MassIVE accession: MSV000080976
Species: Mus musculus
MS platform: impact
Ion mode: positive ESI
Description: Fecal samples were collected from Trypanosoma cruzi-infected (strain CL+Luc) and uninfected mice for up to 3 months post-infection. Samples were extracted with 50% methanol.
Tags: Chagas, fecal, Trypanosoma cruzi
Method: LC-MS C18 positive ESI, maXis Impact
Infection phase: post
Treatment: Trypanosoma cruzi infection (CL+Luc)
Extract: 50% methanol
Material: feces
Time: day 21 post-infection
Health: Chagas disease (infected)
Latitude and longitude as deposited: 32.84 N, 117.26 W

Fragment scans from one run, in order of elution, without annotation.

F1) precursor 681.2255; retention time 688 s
top (> 50 %): 681.2155. mid (5–20 %): 380.2502,409.2742,467.3134,496.3360,663.6957,663.9465,664.1945,677.7203,677.9683.

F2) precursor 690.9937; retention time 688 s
top (> 50 %): 687.4734,687.8087. high (20–50 %): 687.1413,687.9687,688.1398,688.2258,688.4729,688.7228,688.9636,689.4620.

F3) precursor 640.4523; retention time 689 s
top (> 50 %): 117.0974,361.2227,410.2667,419.2679,453.2957,482.3179,511.3374,525.3552,540.3630,554.3726.

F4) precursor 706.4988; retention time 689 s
top (> 50 %): 389.2523,409.2694,438.2906,447.2950,467.3112,496.3320,679.4633,702.9792,703.2256,703.4781.

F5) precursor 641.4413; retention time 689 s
top (> 50 %): 409.2713,424.2708,431.2804,438.2828,482.3234,511.3411,540.3559,583.4014,598.4091,638.1791.

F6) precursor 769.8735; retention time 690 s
top (> 50 %): 99.0860,175.1366,226.9532,720.8322,721.1675,721.4893. high (20–50 %): 446.2915,447.2929,504.8284,737.5065.

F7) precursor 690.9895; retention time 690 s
top (> 50 %): 687.4747,688.2263,688.9592,689.2108,689.4594. high (20–50 %): 687.1401,687.8088,687.9700,688.4665,688.7247.

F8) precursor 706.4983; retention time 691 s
top (> 50 %): 380.2480,409.2693,438.2887,447.2944,467.3113,496.3346,505.3369,621.4214,679.4597,703.2295.

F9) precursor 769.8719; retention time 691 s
top (> 50 %): 769.8607. low (≤ 5 %): 117.0961,226.9558,409.2689,438.7922,475.3094,706.1516,721.1620,721.4987,737.5037.

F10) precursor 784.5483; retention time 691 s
top (> 50 %): 410.2560,438.2900,447.2996,468.2995,526.3400,555.3742,679.4648,706.1532,706.4810,781.5364.

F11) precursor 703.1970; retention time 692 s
top (> 50 %): 409.2697,438.2919,447.2958,467.3116,496.3315,679.4611,699.9657,700.2172,700.4681,700.7225.

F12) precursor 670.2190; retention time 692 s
top (> 50 %): 226.9541,525.3549,652.6913,666.7057,666.9629,667.1987,667.4454. high (20–50 %): 158.9705,409.2666,666.4630.
